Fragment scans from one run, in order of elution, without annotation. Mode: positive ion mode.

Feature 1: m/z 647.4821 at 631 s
647.4876   5
645.5152   18
602.3925   6
525.5182   8
521.4716   5
505.3453   10
483.4435   5
480.3564   11
439.3380   6
388.1893   6
365.3895   8
365.3549   11
364.3579   78
363.3424   48
362.3418   100
348.3223   5
308.2959   5
289.1564   5
280.2622   6
239.1030   7
237.2267   6
233.2178   8
227.1059   7
224.1958   6
223.0578   6
191.0814   6
187.0734   8
169.9998   6

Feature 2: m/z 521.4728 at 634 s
519.5182   18
519.4572   100
518.4426   32
444.8096   19
442.4254   14
425.3792   15
397.3179   14
359.3611   17
359.0268   14
352.3019   13
303.3075   19
299.0584   38
298.2646   14
283.0275   15
281.0493   40
261.2614   14
255.1729   16
255.1066   17
235.2412   36
225.0444   25
223.0625   20
212.1263   14
208.0307   15
203.1489   14
189.1303   14
179.1748   17
167.9990   21
165.0563   14

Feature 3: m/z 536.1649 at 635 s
417.0346   4
416.0364   5
415.0373   17
360.0280   4
359.0281   12
346.9733   5
345.9782   6
344.9766   22
341.0189   7
326.9665   12
301.0601   14
300.0619   28
299.0616   100
283.0373   6
282.0510   9
281.0507   35
239.0950   11
225.0433   7
223.0627   4
221.0838   4

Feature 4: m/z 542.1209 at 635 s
542.1215   100
540.5265   3
539.5007   3
419.0383   2
418.0367   4
417.0320   3
360.0319   3
348.9626   2
347.9738   7
346.9772   4
345.9799   2
343.0175   2
329.9635   2
328.9596   2
326.9636   3
303.0562   3
302.0596   9
301.0586   18
300.0627   11
299.0607   10
285.0447   2
284.0481   5
283.0479   8
282.0547   3
281.0512   2
241.0901   2
227.0404   2
226.0409   2

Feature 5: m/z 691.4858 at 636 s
691.4843   100
689.5588   15
688.5667   19
580.3696   14
579.3603   42
575.5051   12
566.3435   46
565.3442   92
553.4965   8
552.5039   7
551.4988   7
551.3330   12
509.2716   7
454.2230   15
453.2195   49
440.2068   9
439.1955   31
393.3983   9
392.3920   16
388.3605   10
385.3196   9
384.3240   40
362.3413   8
328.0782   13
327.2113   7
327.0784   68
283.2569   11
248.1131   7

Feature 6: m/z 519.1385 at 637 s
517.4528   5
415.0333   3
359.0300   11
346.9797   3
345.9749   8
344.9779   23
343.0113   6
327.9657   5
326.9651   15
301.0600   7
300.0638   21
299.0617   100
285.0092   5
283.0302   15
282.0494   10
281.0517   34
265.0184   4
239.0949   7
227.0231   3
225.0412   12
221.0883   5

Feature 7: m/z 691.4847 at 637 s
691.4876   100
689.5620   8
689.4549   8
688.5502   15
593.3702   10
580.3567   19
579.3542   33
566.3491   50
565.3421   94
551.5034   13
551.3383   9
454.2211   30
453.2233   55
439.2016   18
406.3205   8
402.3479   9
392.3988   10
390.3748   13
385.3286   10
384.3274   46
377.1937   8
363.1726   10
328.0850   13
327.0758   64
294.0922   8
284.2650   9
283.2674   14
257.2218   8

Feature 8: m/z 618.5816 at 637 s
616.5723   15
616.4749   6
615.5638   14
604.4741   4
602.5969   5
598.4518   5
584.5222   7
495.4333   5
455.3999   5
413.2437   6
365.3605   9
364.3521   43
363.3392   25
362.3409   84
338.3302   7
337.3308   24
336.3246   100
319.0205   4
318.9472   4
310.3063   10
301.2560   5
282.2816   9
259.2050   4
254.2560   8
245.2347   5
195.2064   5
178.1793   5
167.9961   5

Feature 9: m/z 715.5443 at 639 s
715.5520   22
713.4677   100
603.5240   7
524.4720   6
293.1511   10
271.2384   9
265.1223   17
253.1269   11
251.1078   72
239.1051   31
228.1127   9
227.1078   31
226.0923   12
225.0900   100
224.0917   7
223.1136   10
217.1954   13
213.0881   9
211.0728   8
208.0878   10
203.1798   11
197.0931   7
195.0040   9
187.1464   12
187.0759   29
184.0853   9
183.0813   15
173.0569   7

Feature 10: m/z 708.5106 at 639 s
706.5078   8
693.5038   7
693.4214   7
692.4867   50
691.4879   100
689.4570   7
678.5928   5
580.3600   27
579.9765   6
579.3625   27
566.5271   6
566.3439   16
565.3458   52
551.3258   9
538.4862   8
537.4837   30
454.2280   8
453.2171   31
450.2433   8
448.2355   9
439.2139   12
425.1880   8
327.0814   12
285.2354   6
270.0554   6
257.2272   9
238.0835   5
189.1253   6

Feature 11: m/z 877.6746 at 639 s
877.6729   100
875.7051   4
814.6525   5
752.3813   4
641.4780   4
604.5283   4
597.4785   4
523.4703   4
499.2234   5
451.3117   4
399.3493   4
379.3278   4
375.2933   4
365.3620   3
363.3357   5
356.0764   4
335.2777   5
311.2838   5
310.2776   14
309.2800   31
295.2806   4
291.2207   3
261.2218   5
235.2075   4
220.0601   6
203.1771   4
176.1421   4
167.9921   4

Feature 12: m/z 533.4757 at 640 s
533.4767   11
531.4553   6
416.0344   5
415.0370   13
359.0282   15
355.0732   5
344.9749   22
341.0169   7
326.9648   17
300.0603   11
299.0621   100
283.0260   7
282.0547   4
281.0498   29
265.0183   4
239.0951   7
225.0469   7
221.0831   3

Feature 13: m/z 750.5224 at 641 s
747.5717   5
734.5679   10
734.5261   12
733.5317   23
711.9575   6
693.4681   7
692.4871   52
691.4857   100
607.3895   5
593.3755   14
581.3670   5
580.3618   9
579.3542   23
566.3463   17
565.3436   37
467.2402   6
454.2201   6
453.2196   20
439.2020   13
406.3077   7
363.3430   6
327.0794   7
279.1766   6
259.2442   7
255.2083   8
227.1759   5
226.0593   5
191.1792   5

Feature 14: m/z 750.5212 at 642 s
748.6650   6
734.5331   24
733.5292   17
722.6184   7
713.4569   8
693.4999   13
692.4937   65
691.4858   100
611.1034   7
607.3918   12
593.3834   11
587.4103   6
585.4836   6
580.3653   11
579.3562   21
566.3496   13
565.3427   48
484.2427   6
454.2225   10
453.2419   7
439.2055   13
379.3002   7
357.1896   6
327.0726   8
305.0976   8
201.1649   7
188.0817   5
177.1584   7

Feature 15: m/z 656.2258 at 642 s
311.0987   7
239.0759   11
238.0798   17
237.0787   100

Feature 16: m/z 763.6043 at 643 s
763.6052   100
732.4060   5
707.4926   4
706.4951   4
704.5145   3
694.0094   4
607.5425   4
579.3586   5
577.5087   5
576.5094   5
453.2230   4
452.2260   3
379.3344   4
362.3539   5
356.0836   4
339.0164   4
311.2895   4
311.0976   4
310.3069   5
310.2686   3
309.2778   11
285.2151   4
283.2766   4
260.2440   4
257.0834   4
225.0412   7
217.0613   4
198.9741   6

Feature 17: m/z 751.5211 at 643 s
749.5094   6
748.5623   6
748.4849   6
735.5320   12
734.5196   8
733.5414   26
713.9517   5
711.9607   8
693.4968   15
692.4884   63
691.4837   100
607.3927   11
594.3765   9
580.3648   12
579.5327   6
579.3664   23
566.3489   24
565.3412   74
563.5081   6
536.3531   5
454.2404   6
453.2174   15
439.2235   6
365.3612   5
327.0808   10
324.1096   7
302.2537   5
275.1463   5

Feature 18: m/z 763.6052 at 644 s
763.6041   100
706.4944   6
705.4995   7
693.9911   5
620.5882   3
579.3588   6
577.5154   4
576.5031   3
575.5016   6
430.0924   7
371.1055   3
361.0230   3
359.0208   4
357.0677   8
356.0661   7
355.0667   17
343.0084   3
341.0121   3
309.2798   8
303.0239   5
301.0598   4
287.0115   4
285.0092   7
281.0529   4
265.2620   4
227.0572   3
225.0488   6
223.0637   3

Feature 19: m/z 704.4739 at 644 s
701.5645   10
691.4848   100
689.4731   13
604.5471   14
603.5341   16
580.3848   16
579.9848   25
579.3519   42
577.3610   15
565.3432   27
537.5014   26
537.4462   15
536.4438   12
453.2251   24
450.2465   12
448.2323   75
425.1723   11
407.0004   11
393.1677   12
359.0194   12
357.0786   22
308.2968   15
294.2778   11
282.2464   12
280.2579   18
251.0459   13
189.1648   12
179.1437   14

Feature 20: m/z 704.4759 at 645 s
692.4981   11
691.4858   100
594.9681   14
579.3549   24
566.5125   12
565.5229   13
565.3414   50
537.4882   23
521.2706   10
481.3488   9
475.2723   22
454.2263   11
453.2538   11
453.2146   25
450.2461   13
449.2417   44
448.2337   53
396.4183   10
384.3432   8
361.0251   10
359.0216   9
355.0705   20
313.2834   10
309.2953   11
308.2967   22
299.0617   11
263.2345   8
223.0589   13

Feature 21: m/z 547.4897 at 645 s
545.4693   100
544.5269   10
544.4732   11
544.4408   11
530.4612   7
441.4442   8
419.3420   11
387.4295   9
381.3210   9
371.2619   7
362.3865   9
359.3832   8
345.3542   9
336.3268   13
331.3532   11
330.2764   12
325.2432   7
297.9475   9
291.2279   9
277.2889   7
273.2522   11
232.1809   12
230.1497   11
210.0161   13
201.1279   10
193.0143   10
191.1806   8
146.1684   8

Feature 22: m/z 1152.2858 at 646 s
637.0997   41
565.0786   27
564.0781   28
563.0746   69
507.0790   24
506.0889   26
505.0890   47
489.0547   98
477.0023   34
476.0078   33
445.1125   21
431.0664   40
429.0907   46
418.9916   21
417.0379   31
416.0363   65
415.0348   70
374.0961   28
373.0930   26
371.1039   50
360.0259   26
359.0262   32
357.0668   50
356.0659   46
355.0706   100
299.0611   42
285.0069   32
223.0644   25

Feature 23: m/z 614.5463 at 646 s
614.5519   53
612.5403   31
611.5347   10
611.5092   11
599.4756   10
517.5106   10
484.3977   13
466.3501   10
450.3251   13
449.3897   12
383.3344   10
375.3230   10
364.3637   22
362.3393   44
336.3298   46
334.2963   13
333.2931   32
332.2907   74
312.2710   11
311.3105   25
310.3425   17
310.3061   100
282.2728   22
259.2341   11
227.2074   12
182.1523   13
179.1787   14
179.1417   14

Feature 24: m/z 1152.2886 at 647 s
639.0878   22
581.1122   22
565.0694   26
564.0715   36
563.0746   33
549.0233   21
507.0795   20
505.0829   36
491.0526   33
490.0441   24
489.0591   100
476.0053   22
475.0038   20
432.0647   35
431.0890   29
429.0878   35
418.9925   32
416.0409   34
415.0408   83
400.9854   35
371.1040   50
359.0323   42
358.0519   27
357.0473   35
355.0699   88
299.0624   24
297.0798   23
223.0609   19

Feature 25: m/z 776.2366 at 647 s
774.5078   35
773.5214   19
693.9957   100
605.5430   22
604.5418   38
603.5344   70
579.3590   14
561.9616   16
478.9687   14
477.0038   15
475.9995   26
474.9989   47
461.9568   15
418.9950   17
360.0306   32
359.0258   46
357.0612   26
356.0707   19
355.0688   75
342.0357   14
301.0638   22
300.0666   20
299.0594   52
286.0176   22
267.0002   28
240.0989   14
239.0929   15
225.0467   20

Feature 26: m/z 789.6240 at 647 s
789.6205   100
787.6708   4
787.5906   6
787.5021   8
786.5096   5
734.5311   13
733.5252   5
649.4389   4
631.5765   6
604.5247   5
603.5374   35
523.4993   4
510.4116   5
510.3590   4
503.2702   4
447.1031   4
435.3233   5
421.2950   4
364.3675   4
363.3419   4
362.3375   4
313.2015   5
312.3024   5
311.1810   4
309.2735   7
299.2491   4
227.1774   5
184.0700   5

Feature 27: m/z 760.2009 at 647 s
431.0921   7
430.0917   6
429.0885   15
373.0842   16
372.1112   5
371.1036   20
360.0331   5
359.0262   17
358.0748   6
357.0713   22
356.0707   31
355.0693   100
342.0185   5
341.0198   12
303.0191   8
301.0675   7
300.0611   13
299.0605   55
297.0852   7
286.0057   7
285.0101   16
282.0499   5
281.0519   14
266.9966   7
227.0275   5
225.0456   23
224.0640   14
223.0639   44

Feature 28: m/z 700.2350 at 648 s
431.0914   5
430.0959   4
429.0854   12
373.0814   9
372.1080   6
371.1002   11
361.0261   10
360.0265   8
359.0251   30
357.0710   23
356.0705   25
355.0696   100
341.0135   19
303.0211   7
301.0617   11
300.0620   16
299.0612   43
297.0814   5
287.0079   7
286.0123   9
285.0120   19
282.0563   8
281.0515   11
268.0005   4
267.0000   16
239.0954   6
225.0448   8
223.0625   30

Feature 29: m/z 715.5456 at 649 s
713.4684   100
625.5051   3
523.4744   4
515.4803   3
476.3727   3
357.0684   3
355.0722   7
309.2825   8
308.3006   4
307.1719   4
305.1699   4
281.2234   4
271.1435   3
264.1104   3
251.1090   4
240.1189   4
239.1080   8
226.1689   3
226.0933   4
225.0898   12
211.1543   3
205.1985   4
194.9991   4
187.0751   4
171.1146   4

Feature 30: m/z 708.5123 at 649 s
706.3624   5
706.1870   49
705.1856   30
693.4878   13
692.4864   69
691.4855   100
660.7045   5
580.3761   11
579.3580   37
567.3516   13
566.3484   18
565.3462   32
538.4944   6
537.4828   10
454.2215   5
453.2208   22
440.1979   10
439.2033   19
377.0772   6
360.0641   7
360.0252   4
359.0628   7
358.0666   11
357.0641   13
327.0797   11
303.0575   6
299.0567   17
286.0154   5

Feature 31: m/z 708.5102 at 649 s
706.5091   6
706.1902   37
705.5009   9
705.1908   33
693.4821   14
692.4888   40
691.4847   100
581.3856   6
580.3558   11
579.3607   20
566.3471   22
565.3403   29
539.4919   5
537.4825   8
453.2165   14
449.1009   5
440.2057   9
439.2016   20
419.0269   5
364.0368   5
359.0763   6
358.0689   7
357.0668   5
339.1894   7
327.0729   10
302.0504   6
301.0624   7
225.0630   5

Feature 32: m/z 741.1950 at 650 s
738.5967   16
475.0127   13
454.4153   11
417.0415   18
416.1807   10
416.0311   13
415.0325   40
361.0521   10
361.0214   17
359.0284   66
357.0737   9
344.9769   24
342.0368   14
341.0220   13
308.2982   10
302.0665   11
301.0608   34
300.0628   44
299.0623   100
286.0098   8
285.0151   12
282.0496   11
281.0502   24
239.0968   28
227.0229   20
225.0905   10
225.0459   10
200.9712   9

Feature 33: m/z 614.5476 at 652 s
614.5438   96
612.5637   11
612.4586   5
612.3373   6
571.4825   6
568.6056   6
538.3596   5
488.3122   6
451.4301   6
444.3396   5
415.1895   7
402.9923   5
364.3551   20
362.3447   40
333.2984   33
332.2901   100
329.0552   5
311.3140   20
310.3104   54
303.2551   5
299.0574   6
296.2564   5
277.2547   6
269.2230   5
264.2789   6
259.2448   13
245.2122   7
236.2071   6

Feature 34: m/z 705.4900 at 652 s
705.4937   16
703.4805   8
692.4791   17
691.4835   100
604.5430   8
593.3867   10
580.3682   23
579.3638   32
577.3506   12
566.3497   10
565.3445   52
453.2118   33
450.2427   15
448.2357   43
407.3692   7
375.0775   7
361.0279   13
357.0662   17
356.0646   11
355.0685   26
327.0827   20
314.2785   8
308.2992   21
280.2669   9
264.2813   7
243.2187   10
223.0600   16
211.1510   7

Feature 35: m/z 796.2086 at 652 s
796.2029   46
604.5364   35
603.5316   61
432.0905   25
431.0833   29
361.0266   48
360.0270   56
359.0664   22
359.0267   46
358.0692   36
357.0682   89
356.0707   52
355.0669   54
341.0168   26
311.0965   20
301.0692   26
300.0626   28
299.0631   51
287.0097   23
286.0093   27
283.0467   19
281.0461   21
268.9996   27
239.0814   38
237.0766   66
225.0608   28
225.0444   21
195.0023   100

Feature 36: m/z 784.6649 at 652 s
751.5564   3
745.4623   4
632.5723   4
631.5776   5
595.4540   3
593.4590   3
525.1620   3
476.2898   4
466.4780   4
453.2386   6
407.3001   4
378.2176   5
311.1806   5
310.2807   19
309.2794   100
308.2950   4
307.6854   3
300.6738   3
285.0014   6
270.2234   5
238.0864   5
237.0848   6
221.0855   4
217.1000   9
196.0069   4
193.1152   5
193.0810   4
184.0695   3

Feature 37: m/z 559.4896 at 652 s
559.4958   100
557.5300   18
557.4757   69
557.2803   12
556.5847   12
556.4926   7
543.4643   8
542.6301   10
541.5087   8
531.5728   15
511.5240   8
462.9305   13
430.3547   13
427.4343   9
426.3022   10
419.4044   7
411.3871   8
393.3457   29
389.7088   9
369.3542   15
359.2798   10
355.0865   11
321.2571   9
313.2935   14
260.2390   11
243.1740   11
219.2104   16
189.0742   9

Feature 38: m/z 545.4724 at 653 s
545.4732   100
543.4572   46
543.1067   14
542.5239   16
542.3733   13
526.3736   11
525.4473   11
518.5645   12
495.4863   12
493.4726   13
484.4789   11
461.4315   13
397.0485   13
394.3109   11
327.3047   13
307.1874   11
288.2740   16
278.0319   13
275.2754   10
245.2272   18
233.2277   18
219.1131   11
205.1987   19
203.1877   12
199.1497   10
193.0108   12
189.1609   16
176.1540   11

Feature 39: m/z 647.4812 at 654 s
645.7300   5
645.5066   8
645.4340   7
644.5797   7
644.4763   8
611.5109   6
545.7712   7
538.1945   5
441.3015   7
384.3195   6
382.2668   6
365.3649   9
364.3561   14
363.3507   11
362.3421   100
347.1848   5
340.2557   7
330.2435   5
329.2571   7
296.2007   9
284.2631   5
283.2617   7
259.2462   6
251.1261   7
227.1023   6
221.1171   5
205.1605   5
182.1461   5

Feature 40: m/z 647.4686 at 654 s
645.5402   19
626.5884   11
611.4986   8
588.5215   8
572.2000   9
564.4392   10
564.3315   8
481.2990   8
479.2353   9
478.5201   8
459.2948   8
441.9450   9
441.2879   20
404.2377   12
403.2446   13
379.3037   10
370.2423   9
365.3579   14
363.3468   28
362.3425   100
347.1619   9
329.2388   8
329.1628   8
305.2678   8
283.2603   9
280.2635   11
253.1218   8
188.0817   12

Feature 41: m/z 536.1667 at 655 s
534.4886   64
533.5448   6
533.4708   55
518.5202   7
516.4457   8
495.3165   7
485.5075   7
483.4856   13
417.0375   13
416.0556   18
415.0397   37
363.9895   8
357.2042   7
344.9785   23
301.0559   8
300.0619   22
299.0615   100
285.0158   8
282.2828   21
282.0532   14
281.0511   42
255.2507   6
250.8607   7
239.1007   20
235.2377   7
226.2572   6
225.0441   11
209.0084   8

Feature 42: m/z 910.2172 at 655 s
787.4839   30
638.1039   20
637.1013   19
601.5130   19
577.5194   20
564.0729   24
563.0767   18
551.0120   22
491.0635   20
489.0620   46
476.0085   42
475.0031   74
431.0882   31
429.0811   25
418.9879   29
415.0356   54
400.9824   36
371.1002   26
359.0398   39
358.0569   19
356.0804   40
355.0659   100
341.0136   27
299.0625   42
239.1020   23
225.0407   36
223.0591   27
221.0827   25

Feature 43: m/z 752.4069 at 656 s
733.5304   5
713.3882   8
712.3829   23
711.3771   51
710.3851   42
709.3796   100
693.4927   3
692.4875   11
691.4893   20
579.3620   4
565.3455   8
453.2203   4

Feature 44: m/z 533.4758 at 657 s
533.4747   97
531.4576   100
530.4765   35
454.3589   27
448.1684   22
435.3982   21
435.3256   25
421.2350   27
415.0511   27
415.0238   20
359.0165   22
326.9591   24
317.3196   26
307.1173   20
299.0626   73
297.2318   22
282.2804   22
282.0518   32
281.0472   46
270.3162   20
268.1979   24
254.1858   20
232.9344   19
231.2185   24
221.0855   23
215.0428   34
214.9891   21
209.1865   29

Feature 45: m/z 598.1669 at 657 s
596.4816   7
595.4987   11
580.5908   6
418.9942   30
417.0481   6
401.9943   7
400.9866   12
373.0873   9
357.0665   22
356.0686   12
355.0729   100
340.3616   7
313.2040   6
312.3149   11
311.3114   10
310.3137   10
305.0197   6
300.0591   7
299.0624   42
287.0094   9
286.0070   8
285.0062   15
284.2996   7
281.1082   11
281.0490   23
279.2117   6
267.0029   16
239.0966   44

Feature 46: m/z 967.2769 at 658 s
447.1196   5
445.1180   10
431.0864   9
430.0888   10
429.0862   72
416.0395   7
415.0366   21
373.1033   8
372.0976   6
371.0986   19
369.1161   6
361.0282   12
360.0248   17
359.0308   50
357.0660   16
356.0675   32
355.0691   100
341.0211   19
300.0618   10
299.0624   29
297.0792   6
285.0067   6
281.0499   19
266.9928   5
239.0930   16
225.0431   13
223.0622   12
207.0318   6

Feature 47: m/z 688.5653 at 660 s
688.5731   25
686.6490   8
685.4191   11
635.4254   10
579.3600   36
565.3472   77
564.9515   10
476.3027   9
454.2257   16
453.2173   27
450.9989   8
439.2004   26
390.3667   15
386.3359   20
385.3226   36
384.3245   100
356.0738   8
355.0636   11
331.0201   9
310.3194   8
285.0077   13
274.2647   8
261.2232   13
260.2419   13
259.2402   42
257.2332   8
239.0923   9
202.0779   8

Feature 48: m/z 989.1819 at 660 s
989.1753   10
933.2066   14
932.2075   25
931.3208   8
931.2352   57
930.2314   79
929.2258   100
579.3446   10
544.1243   8
511.6927   10
491.0428   9
475.0056   8
463.1869   7
415.0316   12
402.9890   7
401.9899   11
375.0951   9
359.0187   7
357.0677   10
356.0667   11
355.0667   33
300.2178   10
299.0639   7
281.0516   8
265.0215   10
256.1641   8
243.0528   8
209.1410   8

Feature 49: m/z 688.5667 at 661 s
688.5607   11
686.5936   4
686.4615   7
686.1412   6
685.4280   6
617.3802   5
579.3553   11
565.4402   5
565.3438   19
453.2199   5
453.1916   7
439.2010   5
390.3799   4
385.3274   18
384.3266   100
377.1875   5
363.3357   4
355.0653   5
327.0804   13
310.3161   6
269.0678   4
261.2458   12
260.2445   6
259.2465   26
245.1530   5
240.1045   4
226.0430   5
221.1352   5

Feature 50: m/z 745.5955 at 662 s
745.5967   100
743.2664   5
741.5962   4
715.9097   4
713.5453   4
709.3728   19
691.4987   4
691.2266   4
579.3546   6
579.3035   5
553.5410   5
551.5016   4
537.3065   6
496.3380   5
404.7627   4
385.1871   4
355.2276   5
324.2145   3
321.3271   4
311.2059   3
310.3098   6
309.1112   6
305.0934   4
279.0821   6
262.1389   3
237.1938   3
231.2126   4
195.0005   9

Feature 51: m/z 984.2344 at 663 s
982.6404   23
640.5015   20
637.0944   27
564.0696   39
563.0768   32
549.0370   22
549.0126   26
503.1035   21
491.0572   26
490.0771   29
489.0572   36
475.0043   46
430.0815   23
429.0839   26
418.9945   21
417.0312   23
416.0272   26
415.0347   90
372.1048   28
359.0359   48
356.0717   26
355.0681   100
299.0607   90
281.0548   33
280.1829   21
239.0942   41
225.0434   29
209.0096   21

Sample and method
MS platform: maXis
This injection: method: C18 reversed phase, ESI, maXis Q-TOF; run type: blank
Study: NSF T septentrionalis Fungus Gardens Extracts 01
